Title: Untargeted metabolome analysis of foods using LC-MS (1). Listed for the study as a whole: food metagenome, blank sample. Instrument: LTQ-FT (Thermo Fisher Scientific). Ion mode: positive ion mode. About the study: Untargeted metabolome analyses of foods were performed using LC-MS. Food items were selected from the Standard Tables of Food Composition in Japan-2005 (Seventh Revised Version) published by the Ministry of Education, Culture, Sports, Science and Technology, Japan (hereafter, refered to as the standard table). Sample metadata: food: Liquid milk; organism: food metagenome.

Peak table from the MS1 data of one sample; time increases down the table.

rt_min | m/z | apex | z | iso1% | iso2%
95.72 | 614.479 | 2.9e3 | - | - | -
95.76 | 458.347 | 9.0e3 | - | - | -
95.76 | 967.428 | 4.9e3 | - | - | -
95.76 | 563.834 | 3.4e3 | - | - | -
95.80 | 843.093 | 8.8e3 | - | - | -
95.80 | 614.738 | 6.9e3 | - | - | -
95.80 | 517.715 | 6.0e3 | - | - | -
95.80 | 460.371 | 5.0e3 | - | - | -
95.80 | 680.474 | 3.8e3 | - | - | -
95.80 | 613.690 | 2.9e3 | - | - | -
95.84 | 512.272 | 6.4e3 | - | - | -
95.84 | 1120.605 | 5.1e3 | - | - | -
95.84 | 655.382 | 2.7e3 | - | - | -
95.87 | 562.070 | 5.1e3 | - | - | -
95.87 | 1127.642 | 4.3e3 | - | - | -
95.87 | 1124.092 | 4.2e3 | - | - | -
95.87 | 702.534 | 3.9e3 | - | - | -
95.87 | 472.364 | 3.2e3 | - | - | -
95.93 | 1084.653 | 5.3e3 | 1 | 92 | -
95.93 | 612.179 | 3.9e3 | - | - | -
95.93 | 703.537 | 3.0e3 | - | - | -
95.93 | 414.319 | 2.6e3 | - | - | -
95.98 | 535.838 | 4.2e4 | 1 | 18 | -
95.98 | 494.812 | 9.2e3 | - | - | -
95.98 | 533.842 | 7.8e3 | - | - | -
95.98 | 354.318 | 3.3e3 | - | - | -
96.03 | 283.263 | 3.7e4 | 1 | 21 | -
96.03 | 962.241 | 6.5e3 | - | - | -
96.03 | 324.289 | 5.1e3 | - | - | -
96.03 | 671.959 | 2.9e3 | - | - | -
96.11 | 1122.342 | 3.2e3 | - | - | -
96.15 | 490.265 | 4.1e3 | - | - | -
96.15 | 468.262 | 2.8e3 | - | - | -
96.15 | 584.359 | 2.6e3 | - | - | -
96.19 | 299.258 | 1.5e4 | 1 | 27 | -
96.19 | 1040.631 | 1.5e4 | 1 | 66 | -
96.19 | 628.382 | 4.9e3 | - | - | -
96.23 | 849.517 | 3.7e3 | - | - | -
96.23 | 610.568 | 3.1e3 | - | - | -
96.27 | 780.546 | 4.4e3 | - | - | -
96.27 | 959.677 | 4.3e3 | - | - | -
96.27 | 694.489 | 4.1e3 | - | - | -
96.27 | 700.424 | 3.4e3 | - | - | -
96.31 | 671.547 | 1.1e4 | 1 | 57 | -
96.31 | 979.579 | 5.0e3 | 1 | 57 | -
96.31 | 1124.103 | 4.4e3 | - | - | -
96.37 | 359.261 | 3.1e4 | - | - | -
96.37 | 301.216 | 4.2e3 | - | - | -
96.37 | 778.535 | 3.4e3 | - | - | -
96.43 | 399.254 | 4.4e3 | - | - | -
96.43 | 775.522 | 2.7e3 | - | - | -
96.48 | 996.606 | 3.9e4 | 1 | 62 | 23
96.48 | 227.200 | 1.1e4 | - | - | -
96.48 | 479.209 | 3.0e3 | - | - | -
96.48 | 703.541 | 3.0e3 | - | - | -
96.48 | 641.567 | 2.9e3 | - | - | -
96.52 | 360.260 | 5.8e3 | - | - | -
96.52 | 736.515 | 5.1e3 | - | - | -
96.52 | 967.411 | 3.9e3 | - | - | -
96.57 | 667.512 | 4.8e3 | - | - | -
96.57 | 847.069 | 2.9e3 | - | - | -
96.57 | 564.884 | 2.7e3 | - | - | -
96.61 | 410.274 | 2.7e3 | - | - | -
96.65 | 278.248 | 5.0e3 | - | - | -
96.65 | 614.487 | 4.1e3 | - | - | -
96.65 | 535.841 | 3.4e3 | - | - | -
96.65 | 329.262 | 3.0e3 | - | - | -
96.68 | 936.560 | 7.2e3 | - | - | -
96.68 | 685.523 | 5.3e3 | 1 | 70 | -
96.68 | 717.448 | 4.7e3 | - | - | -
96.68 | 432.332 | 3.8e3 | - | - | -
96.68 | 736.524 | 3.1e3 | - | - | -
96.68 | 490.271 | 3.1e3 | - | - | -
96.73 | 371.279 | 4.9e3 | - | - | -
96.73 | 1124.124 | 3.7e3 | - | - | -
96.73 | 656.401 | 2.7e3 | - | - | -
96.78 | 346.283 | 3.8e3 | - | - | -
96.78 | 937.576 | 2.9e3 | - | - | -
96.84 | 935.551 | 1.1e4 | - | - | -
96.84 | 966.593 | 6.4e3 | 1 | 47 | -
96.89 | 403.232 | 3.2e4 | 1 | 20 | -
96.89 | 702.215 | 3.2e3 | - | - | -
96.94 | 487.301 | 1.0e4 | - | - | -
96.94 | 911.556 | 5.9e3 | - | - | -
96.94 | 680.486 | 5.1e3 | - | - | -
96.94 | 434.273 | 4.9e3 | - | - | -
96.94 | 959.661 | 4.6e3 | - | - | -
96.94 | 692.494 | 4.1e3 | - | - | -
96.94 | 420.259 | 4.0e3 | - | - | -
96.94 | 425.214 | 3.5e3 | - | - | -
96.94 | 463.237 | 3.3e3 | - | - | -
97.00 | 328.274 | 2.0e4 | - | - | -
97.00 | 891.524 | 1.6e4 | 1 | 70 | 27
97.00 | 285.242 | 7.2e3 | - | - | -
97.00 | 625.480 | 6.1e3 | - | - | -
97.00 | 658.511 | 4.6e3 | - | - | -
97.00 | 323.240 | 3.4e3 | - | - | -
97.00 | 362.308 | 3.4e3 | - | - | -
97.00 | 673.520 | 3.0e3 | - | - | -
97.00 | 423.294 | 3.0e3 | - | - | -
97.06 | 597.527 | 5.2e4 | 1 | 38 | 12
97.06 | 303.253 | 4.5e4 | 1 | 19 | -
97.06 | 611.505 | 1.6e4 | 1 | 50 | -
97.06 | 613.816 | 8.3e3 | - | - | -
97.06 | 657.495 | 8.3e3 | - | - | -
97.06 | 562.951 | 6.6e3 | - | - | -
97.06 | 929.488 | 6.6e3 | - | - | -
97.06 | 941.722 | 5.8e3 | - | - | -
97.06 | 562.071 | 5.6e3 | - | - | -
97.06 | 909.809 | 5.3e3 | 1 | 78 | -
97.06 | 967.410 | 4.9e3 | - | - | -
97.06 | 1124.116 | 4.4e3 | - | - | -
97.06 | 969.773 | 3.7e3 | - | - | -
97.06 | 395.299 | 3.4e3 | - | - | -
97.06 | 375.255 | 2.7e3 | - | - | -
97.12 | 345.282 | 1.8e4 | - | - | -
97.12 | 922.567 | 1.1e4 | 1 | 45 | -
97.12 | 962.237 | 6.4e3 | - | - | -
97.12 | 964.821 | 6.1e3 | - | - | -
97.12 | 849.513 | 5.8e3 | - | - | -
97.12 | 479.203 | 3.6e3 | - | - | -
97.19 | 847.500 | 1.8e4 | 1 | 84 | -
97.19 | 885.453 | 7.3e3 | - | - | -
97.19 | 570.454 | 5.1e3 | - | - | -
97.19 | 677.019 | 4.7e3 | - | - | -
97.19 | 518.834 | 3.8e3 | - | - | -
97.19 | 386.308 | 3.7e3 | - | - | -
97.19 | 846.056 | 2.8e3 | - | - | -
97.25 | 653.529 | 1.4e4 | 1 | 53 | -
97.25 | 843.095 | 7.2e3 | - | - | -
97.25 | 648.465 | 3.7e3 | - | - | -
97.25 | 613.181 | 3.2e3 | - | - | -
97.25 | 733.504 | 2.7e3 | - | - | -
97.30 | 329.267 | 1.8e4 | - | - | -
97.30 | 878.542 | 1.1e4 | 1 | 61 | -
97.30 | 637.524 | 7.0e3 | - | - | -
97.30 | 445.224 | 3.7e3 | - | - | -
97.30 | 311.258 | 3.6e3 | - | - | -
97.36 | 623.545 | 8.2e3 | 1 | 64 | -
97.36 | 690.511 | 8.1e3 | - | - | -
97.36 | 516.971 | 4.2e3 | - | - | -
97.36 | 468.260 | 3.3e3 | - | - | -
97.36 | 702.209 | 2.8e3 | - | - | -
97.36 | 590.430 | 2.6e3 | - | - | -
97.44 | 886.457 | 5.2e3 | - | - | -
97.44 | 869.474 | 3.9e3 | - | - | -
97.44 | 747.510 | 3.6e3 | - | - | -
97.44 | 893.552 | 2.6e3 | - | - | -
97.51 | 834.517 | 1.1e4 | 1 | 60 | -
97.51 | 805.488 | 7.0e3 | - | - | -
97.59 | 803.473 | 1.9e4 | - | - | -
97.59 | 1124.106 | 4.3e3 | - | - | -
97.59 | 780.553 | 3.2e3 | - | - | -
97.59 | 370.330 | 3.1e3 | - | - | -
97.59 | 604.442 | 3.1e3 | - | - | -
97.65 | 612.643 | 5.6e3 | - | - | -
97.70 | 559.280 | 5.3e4 | 1 | 36 | 10
97.70 | 534.285 | 2.5e4 | 1 | 32 | -
97.70 | 600.308 | 6.5e3 | - | - | -
97.70 | 576.295 | 6.4e3 | - | - | -
97.70 | 527.185 | 6.2e3 | - | - | -
97.70 | 841.423 | 5.3e3 | - | - | -
97.70 | 967.422 | 4.7e3 | - | - | -
97.70 | 892.543 | 4.6e3 | - | - | -
97.70 | 656.403 | 2.6e3 | - | - | -
97.75 | 590.311 | 6.6e3 | - | - | -
97.75 | 805.499 | 6.0e3 | 1 | 37 | -
97.75 | 561.197 | 4.3e3 | - | - | -
97.75 | 369.168 | 2.9e3 | - | - | -
97.82 | 759.447 | 1.8e4 | - | - | -
97.82 | 761.462 | 6.1e3 | - | - | -
97.82 | 1127.639 | 4.4e3 | - | - | -
97.82 | 747.082 | 4.0e3 | - | - | -
97.82 | 502.202 | 2.9e3 | - | - | -
97.88 | 790.493 | 1.5e4 | 1 | 42 | -
97.88 | 289.237 | 4.0e3 | - | - | -
97.94 | 797.400 | 4.2e3 | - | - | -
97.94 | 781.437 | 3.8e3 | - | - | -
98.01 | 702.535 | 4.6e3 | - | - | -
98.01 | 891.533 | 3.3e3 | - | - | -
98.06 | 746.465 | 1.3e4 | - | - | -
98.06 | 753.374 | 4.0e3 | - | - | -
98.06 | 228.232 | 2.7e3 | - | - | -
98.12 | 715.420 | 1.3e4 | - | - | -
98.12 | 673.222 | 3.9e3 | - | - | -
98.12 | 936.555 | 2.8e3 | - | - | -
98.17 | 688.525 | 7.8e3 | - | - | -
98.17 | 962.230 | 5.7e3 | - | - | -
98.17 | 747.456 | 5.1e3 | - | - | -
98.17 | 737.414 | 3.0e3 | - | - | -
98.17 | 675.745 | 2.8e3 | - | - | -
98.22 | 717.446 | 4.6e3 | - | - | -
98.22 | 563.837 | 3.8e3 | - | - | -
98.22 | 482.409 | 3.3e3 | - | - | -
98.27 | 673.419 | 3.5e3 | - | - | -
98.27 | 700.417 | 2.8e3 | - | - | -
98.31 | 702.437 | 1.1e4 | 1 | 49 | -
98.31 | 671.395 | 9.5e3 | - | - | -
98.31 | 951.850 | 3.5e3 | 1 | 60 | -
98.31 | 1040.640 | 2.6e3 | - | - | -
